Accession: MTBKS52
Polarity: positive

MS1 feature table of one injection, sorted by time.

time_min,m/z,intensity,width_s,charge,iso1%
6.00,130.966,5.6e1,14,-,-
6.01,128.953,4.8e1,17,-,-
6.01,112.963,1.2e1,4,-,-
6.03,422.223,1.2e1,3,-,-
6.05,102.010,1.5e1,6,-,-
6.06,111.982,2.7e1,10,-,-
6.07,469.103,3.9e1,4,-,-
6.07,353.093,1.7e1,4,-,-
6.08,112.014,2.8e1,14,-,-
6.08,1123.390,2.3e1,3,-,-
6.11,331.079,3.9e1,3,-,-
6.11,661.214,1.5e1,4,-,-
6.12,761.197,2.2e1,5,-,-
6.13,102.013,1.2e1,13,-,-
6.14,158.000,3.4e1,5,-,-
6.14,154.994,1.6e1,4,-,-
6.15,690.213,6.3e1,6,-,-
6.15,156.972,1.3e1,3,-,-
6.17,100.507,1.5e1,8,-,-
6.17,130.004,1.5e1,5,-,-
6.17,182.960,1.2e1,4,-,-
6.18,110.016,2.1e1,25,-,-
6.19,128.953,5.7e1,14,-,-
6.20,186.956,4.1e1,8,-,-
6.21,130.970,6.6e1,8,-,-
6.24,557.166,2.6e1,4,-,-
6.25,100.511,1.2e1,4,-,-
6.27,115.076,1.6e1,3,-,-
6.27,113.965,6.6e1,13,-,-
6.27,112.016,2.8e1,13,-,-
6.28,1123.231,1.7e1,5,-,-
6.30,145.927,1.7e1,2,-,-
6.31,141.957,4.2e1,3,-,-
6.34,481.308,3.1e1,5,-,-
6.34,257.229,1.6e1,3,-,-
6.35,130.967,6.4e1,17,-,-
6.35,154.988,1.7e1,4,-,-
6.37,669.175,6.2e1,4,-,-
6.37,478.154,2.5e1,3,-,-
6.37,115.964,1.7e1,6,-,-
6.38,128.949,4.5e1,5,-,-
6.38,156.972,1.5e1,5,-,-
6.39,169.976,1.1e1,5,-,-
6.41,255.212,2.2e1,4,-,-
6.42,801.208,5.2e1,6,-,-
6.43,156.966,1.2e1,8,-,-
6.44,873.177,3.9e1,5,-,-
6.44,547.280,3.6e1,6,1,53
6.44,154.998,1.7e1,4,-,-
6.47,158.002,3.9e1,21,-,-
6.49,186.955,4.1e1,13,-,-
6.49,171.994,1.7e1,7,-,-
6.49,729.199,5.6e1,5,1,44
6.49,166.086,1.2e1,4,-,-
6.52,102.013,1.7e1,25,-,-
6.52,1746.015,1.1e1,5,-,-
6.53,1571.691,1.3e1,4,-,-
6.53,100.508,1.2e1,15,-,-
6.54,1740.467,1.2e1,5,-,-
6.55,114.973,1.3e1,7,-,-
6.56,159.962,1.2e1,7,-,-
6.58,699.190,1.6e1,7,-,-
6.60,112.959,1.3e1,5,-,-
6.61,141.959,4.9e1,33,-,-
6.61,801.295,1.5e1,4,-,-
6.62,115.962,1.7e1,5,-,-
6.64,158.002,2.6e1,3,-,-
6.64,800.288,1.4e1,6,-,-
6.64,117.961,1.2e1,5,-,-
6.65,186.959,3.8e1,16,-,-
6.65,549.301,3.1e1,4,-,-
6.68,100.508,1.2e1,15,-,-
6.69,113.965,6.3e1,20,-,-
6.70,241.880,1.4e1,4,-,-
6.71,110.018,2.6e1,36,-,-
6.73,113.963,6.3e1,5,-,-
6.77,169.978,1.4e1,3,-,-
6.77,159.965,1.6e1,16,-,-
6.80,115.964,1.4e1,5,-,-
6.81,139.990,1.5e1,5,-,-
6.82,130.008,1.3e1,6,-,-
6.82,171.998,1.6e1,11,-,-
6.83,130.965,5.5e1,3,-,-
6.84,111.984,2.7e1,4,-,-
6.86,241.886,1.3e1,4,-,-
6.87,128.953,6.4e1,32,-,-
6.87,112.014,3.3e1,3,-,-
6.87,145.932,1.8e1,6,-,-
6.87,100.507,1.3e1,6,-,-
6.91,115.967,1.9e1,4,-,-
6.93,158.005,2.5e1,6,-,-
6.94,186.957,4.9e1,29,-,-
6.95,113.965,6.4e1,14,-,-
6.98,143.042,1.3e1,4,-,-
6.98,141.961,5.7e1,11,-,-
6.98,112.960,2.0e1,5,-,-
6.99,599.313,2.9e1,5,-,-
7.00,112.016,3.4e1,28,1,12
7.01,128.954,5.7e1,7,-,-
7.01,600.308,1.5e1,6,-,-
7.03,130.007,1.9e1,13,-,-
7.04,128.951,5.8e1,12,-,-
7.04,599.294,3.4e1,6,-,-
7.04,102.011,1.4e1,5,-,-
7.04,159.959,1.3e1,5,-,-
7.04,558.158,1.3e1,3,-,-
7.05,158.006,2.5e1,4,-,-
7.05,182.986,1.7e1,4,-,-
7.05,100.509,1.5e1,9,-,-
7.06,631.149,1.4e1,5,-,-
7.07,141.959,4.9e1,13,-,-
7.08,156.966,1.3e1,6,-,-
7.13,374.293,5.5e1,4,-,-
7.13,382.155,1.5e1,2,-,-
7.14,908.278,1.1e1,5,-,-
7.15,346.259,3.1e1,3,-,-
7.16,361.284,1.4e1,5,-,-
7.17,362.130,1.5e1,6,-,-
7.18,365.143,5.9e1,4,-,-
7.18,307.085,5.5e1,5,-,-
7.18,135.120,2.1e1,6,-,-
7.18,115.965,1.5e1,13,-,-
7.19,360.272,5.3e1,8,-,-
7.19,679.437,4.5e1,6,1,55
7.19,171.104,1.6e1,5,-,-
7.20,505.347,5.2e1,6,-,-
7.20,258.200,1.3e1,4,-,-
7.20,367.186,5.9e1,5,-,-
7.20,594.287,2.4e1,3,-,-
7.20,487.347,2.4e1,4,-,-
7.20,695.386,1.9e1,4,-,-
7.20,111.519,1.2e1,10,-,-
7.21,257.190,5.4e1,5,-,-
7.21,177.129,4.9e1,6,-,-
7.21,387.144,3.6e1,6,-,-
7.21,135.115,3.2e1,6,-,-
7.21,1092.516,3.1e1,5,-,-
7.21,133.100,3.1e1,8,-,-
7.21,603.419,2.7e1,6,-,-
7.21,362.139,1.8e1,4,-,-
7.22,159.118,4.6e1,9,-,-
7.22,235.169,4.2e1,9,-,-
7.22,311.220,3.5e1,6,-,-
7.22,692.359,2.7e1,6,-,-
7.23,267.067,4.8e1,10,-,-
7.23,130.009,1.5e1,4,-,-
7.23,297.222,1.1e1,10,-,-
7.28,169.981,1.5e1,8,-,-
7.29,130.008,2.2e1,10,-,-
7.30,112.960,1.8e1,5,-,-
7.31,141.960,4.8e1,8,1,11
7.31,112.019,3.1e1,5,-,-
7.31,102.090,1.3e1,10,-,-
7.34,115.966,2.3e1,11,-,-
7.35,157.999,2.8e1,5,-,-
7.35,111.982,2.0e1,4,-,-
7.38,156.976,1.6e1,6,-,-
7.39,100.508,1.9e1,17,-,-
7.39,171.996,1.5e1,3,-,-
7.42,117.955,1.2e1,6,-,-
7.42,110.016,2.0e1,8,-,-
7.42,114.973,1.4e1,6,-,-
7.43,139.985,1.5e1,6,-,-
7.44,158.002,3.1e1,11,-,-
7.44,130.010,2.3e1,4,-,-
7.44,143.045,1.4e1,6,-,-
7.47,169.982,1.8e1,3,-,-
7.48,112.956,1.6e1,4,-,-
7.48,238.065,1.4e1,4,-,-
7.48,156.970,1.2e1,4,-,-
7.49,111.986,2.7e1,16,-,-
7.49,557.156,1.9e1,6,-,-
7.50,145.932,1.4e1,3,-,-
7.51,114.970,1.2e1,5,-,-
7.53,267.064,3.5e1,5,-,-
7.53,389.162,2.0e1,3,-,-
7.53,259.207,1.6e1,4,-,-
7.53,615.296,1.4e1,5,-,-
7.53,596.296,1.4e1,3,-,-
7.54,177.125,4.3e1,5,-,-
7.55,177.129,3.6e1,5,-,-
7.55,367.149,2.5e1,3,-,-
7.56,115.967,1.3e1,4,-,-
7.57,113.963,4.7e1,3,-,-
7.58,376.303,4.2e1,8,-,-
7.59,612.298,5.8e1,7,-,-
7.59,165.125,5.4e1,5,-,-
7.59,154.994,1.5e1,12,-,-
7.59,115.962,1.4e1,8,-,-
7.59,171.993,1.2e1,7,-,-
7.60,613.292,4.7e1,3,-,-
7.60,147.116,3.8e1,6,-,-
7.60,111.984,2.2e1,6,-,-
7.60,139.989,1.5e1,9,-,-
7.62,238.063,3.1e1,3,-,-
7.62,259.200,1.2e1,3,-,-
7.63,167.142,2.4e1,5,-,-
7.64,278.216,5.4e1,11,-,-
7.64,133.102,3.3e1,10,-,-
7.64,150.136,2.1e1,3,-,-
